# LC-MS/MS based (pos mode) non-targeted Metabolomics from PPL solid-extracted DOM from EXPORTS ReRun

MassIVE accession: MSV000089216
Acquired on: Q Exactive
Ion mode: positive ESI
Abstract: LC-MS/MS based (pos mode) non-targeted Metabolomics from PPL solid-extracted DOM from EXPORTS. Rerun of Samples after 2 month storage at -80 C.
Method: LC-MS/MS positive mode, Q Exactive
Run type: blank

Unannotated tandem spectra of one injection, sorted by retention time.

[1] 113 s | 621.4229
74.0971: 100
147.1855: 9
183.1621: 45
185.1595: 11

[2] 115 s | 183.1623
57.0706: 9
72.9378: 10
74.0970: 100
90.9481: 5
113.9640: 21
131.9743: 12
141.9588: 5
155.9747: 8
159.9690: 8

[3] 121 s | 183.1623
56.9431: 4
57.0706: 8
72.9377: 10
74.0970: 100
90.9482: 5
113.9639: 21
131.9744: 11
155.9746: 7
159.9690: 7

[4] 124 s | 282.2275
57.0707: 8
74.0970: 100
84.9879: 4
219.7832: 20

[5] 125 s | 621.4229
74.0970: 100
147.1854: 11
183.1624: 50
185.1598: 15
303.3261: 7

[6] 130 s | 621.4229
74.0971: 100
147.1854: 9
183.1626: 51
185.1591: 14
303.3227: 6

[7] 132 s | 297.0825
73.0476: 15
74.0970: 23
128.0252: 17
189.0688: 16
224.2683: 32
225.0439: 20
266.9983: 39
283.0313: 100

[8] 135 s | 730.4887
74.0971: 100
85.0879: 4
147.1859: 12
167.8522: 5
183.1626: 89
185.1591: 12
224.2437: 10
224.2661: 6
298.3314: 5
348.1438: 6
416.7990: 6
531.4754: 5

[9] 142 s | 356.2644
57.0706: 9
73.0474: 9
74.0971: 100
91.0578: 14
139.1362: 5
223.0274: 6
224.2581: 13

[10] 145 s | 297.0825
73.0473: 22
74.0970: 24
136.0779: 14
224.2516: 34
253.8801: 17
266.9979: 32
283.0303: 100

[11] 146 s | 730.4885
74.0970: 100
123.0322: 5
147.1857: 13
183.1622: 84
185.1590: 17
252.9759: 5
365.0353: 6
645.9727: 5

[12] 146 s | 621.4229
74.0970: 100
147.1853: 9
183.1625: 44
185.1587: 11
615.5861: 4

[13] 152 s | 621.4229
74.0970: 100
147.1856: 6
183.1623: 51
185.1599: 18
218.7621: 15

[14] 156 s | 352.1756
74.0969: 100
132.0550: 25
134.0522: 11
224.2554: 12

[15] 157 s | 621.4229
74.0970: 100
147.1859: 11
183.1623: 52
185.1593: 14
218.7868: 16

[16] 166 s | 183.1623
56.9430: 5
57.0705: 9
72.9377: 13
74.0970: 100
90.9482: 7
113.9640: 29
131.9742: 14
141.9589: 6
155.9750: 6
159.9691: 9

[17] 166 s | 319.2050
57.0706: 6
74.0970: 100
303.3147: 5

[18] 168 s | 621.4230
74.0970: 100
147.1854: 13
183.1624: 49
185.1596: 11
216.9016: 38
303.3077: 5
303.3414: 6

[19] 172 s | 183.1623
56.9430: 4
57.0705: 7
72.9378: 13
74.0970: 100
90.9481: 6
113.9639: 26
131.9742: 11
155.9749: 6
159.9689: 8

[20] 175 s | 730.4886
74.0971: 100
147.1857: 14
183.1627: 77
185.1592: 19
292.2291: 9
336.1486: 5
508.5300: 5

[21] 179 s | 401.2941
74.0970: 100
147.1857: 4
183.1623: 15
216.9111: 11

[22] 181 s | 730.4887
74.0970: 100
147.1858: 13
183.1624: 83
185.1594: 15
196.7786: 5
221.1523: 17
221.1758: 8
326.3401: 6
487.2115: 5

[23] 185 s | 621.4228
74.0971: 100
147.1860: 7
183.1622: 56
185.1586: 11
303.3237: 6

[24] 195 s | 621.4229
74.0971: 100
147.1856: 11
183.1622: 54
185.1591: 12
193.8447: 4

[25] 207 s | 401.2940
74.0970: 100
147.1857: 5
183.1625: 12
216.9032: 11

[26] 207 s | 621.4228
74.0970: 100
147.1851: 10
183.1621: 53
185.1594: 13
220.2747: 18
303.3182: 5

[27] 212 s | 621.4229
74.0970: 100
147.1856: 10
183.1623: 40
185.1593: 11
216.8939: 33
216.9200: 8
303.3193: 6
312.9467: 4

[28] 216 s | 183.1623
56.9429: 6
57.0706: 8
72.9378: 13
74.0971: 100
90.9482: 7
113.9640: 34
131.9743: 16
141.9592: 6
155.9744: 5
159.9694: 11

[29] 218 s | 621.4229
74.0970: 100
147.1856: 7
183.1621: 57
185.1589: 15
220.2733: 9
266.0791: 4
525.6815: 4

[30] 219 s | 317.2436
57.0705: 10
74.0970: 100
111.0444: 7
303.3278: 14

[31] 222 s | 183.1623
56.9428: 6
57.0706: 7
72.9378: 14
74.0970: 100
90.9479: 6
113.9639: 31
131.9744: 16
141.9587: 5
155.9741: 5
159.9693: 11

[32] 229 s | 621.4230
74.0970: 100
101.1041: 5
138.9011: 4
147.1850: 16
183.1626: 50
185.1590: 15
201.0777: 4
220.2792: 20
233.9474: 5
398.3954: 4
529.2314: 4

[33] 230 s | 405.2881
57.0704: 4
74.0970: 100
185.1587: 9
217.0642: 10
217.0906: 27
303.3329: 8

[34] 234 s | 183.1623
56.9430: 5
57.0706: 10
72.9378: 14
74.0970: 100
90.9483: 7
113.9640: 30
131.9743: 13
141.9586: 4
155.9749: 6
159.9694: 11

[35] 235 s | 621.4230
74.0970: 100
147.1859: 6
183.1622: 52
185.1600: 8
187.1404: 4
303.3254: 6
418.7463: 5
472.5391: 4

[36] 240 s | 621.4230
74.0970: 100
147.1859: 7
183.1625: 53
185.1592: 14
311.8105: 4
323.7977: 4
394.4215: 5
483.3630: 4

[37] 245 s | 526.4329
100.1125: 34
182.1541: 8
209.1648: 29
210.1489: 28
217.8549: 4
226.1913: 10
326.2798: 7
336.2274: 8
435.3329: 34
453.3436: 100

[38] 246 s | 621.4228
74.0970: 100
118.1295: 5
147.1854: 8
183.1624: 58
185.1590: 14

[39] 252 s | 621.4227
74.0971: 100
147.1856: 8
154.0721: 6
183.1624: 67
185.1596: 16
224.2642: 10
331.1968: 6
614.4600: 6

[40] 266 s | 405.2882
74.0971: 100
185.1591: 12
303.3230: 11

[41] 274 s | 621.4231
74.0970: 100
98.8954: 6
147.1854: 16
183.1623: 67
185.1591: 13
232.0624: 6
290.8686: 6
303.3325: 7
565.1442: 6

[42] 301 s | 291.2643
57.0706: 9
74.0971: 100
218.8798: 25

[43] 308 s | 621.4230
74.0970: 100
147.1848: 14
183.1625: 49
185.1577: 7
224.2651: 12

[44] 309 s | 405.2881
74.0970: 100
75.1002: 6
147.1855: 7
183.1625: 5
185.1587: 13
217.0778: 26
217.1045: 13
303.3321: 6

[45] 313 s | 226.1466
183.0918: 5
211.1230: 100
216.9935: 22
226.1455: 52

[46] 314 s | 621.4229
74.0970: 100
89.9761: 6
183.1624: 46
185.1593: 14
224.2624: 8
608.2773: 6

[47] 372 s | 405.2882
57.0707: 5
63.0269: 7
74.0970: 100
122.0713: 5
185.1572: 7
303.1487: 8
303.3224: 11
361.2259: 11

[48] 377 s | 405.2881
58.9163: 5
74.0971: 100
185.1586: 6
193.8869: 5
209.2238: 5
218.2702: 19
303.3221: 8
323.3353: 6

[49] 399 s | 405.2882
57.0707: 5
74.0970: 100
112.0723: 5
119.8567: 6
181.1592: 5
185.1592: 6
222.9309: 11
222.9547: 11

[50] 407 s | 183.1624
56.9428: 5
57.0706: 11
72.9378: 15
74.0971: 100
81.0703: 4
90.9479: 6
113.9640: 33
131.9743: 18
141.9584: 5
155.9751: 9
159.9694: 13

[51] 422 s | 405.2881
74.0970: 100
147.1855: 6
185.1586: 13
324.3798: 6

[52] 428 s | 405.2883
74.0971: 100
173.0005: 6
303.3077: 8
303.3429: 10
380.7935: 5
390.1833: 9

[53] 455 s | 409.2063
57.0705: 11
74.0970: 100

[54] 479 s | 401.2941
57.0707: 4
74.0970: 100
183.1628: 12

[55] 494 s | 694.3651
57.0705: 14
74.0971: 100
224.2689: 11
234.1945: 5
303.3333: 6

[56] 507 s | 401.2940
74.0970: 100
75.1001: 4
147.1859: 5
183.1622: 18
303.3380: 6

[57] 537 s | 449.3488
57.0706: 13
74.0971: 91
292.2009: 4
293.1850: 4
302.1873: 7
376.2592: 100

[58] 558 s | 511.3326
74.0968: 6
203.1426: 6
204.1006: 4
210.1518: 4
219.1739: 26
228.9841: 5
249.1378: 8
264.1611: 8
292.1563: 19
476.6950: 4
511.3323: 100

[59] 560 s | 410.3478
57.0706: 11
74.0970: 100
128.0471: 5
203.1770: 4
218.8755: 9
218.9010: 21
303.3214: 8
365.2891: 4

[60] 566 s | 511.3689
74.0967: 11
95.0962: 7
132.0463: 6
142.0706: 6
155.8402: 6
184.8813: 7
213.1386: 59
219.1741: 100
224.2682: 7
431.3044: 21
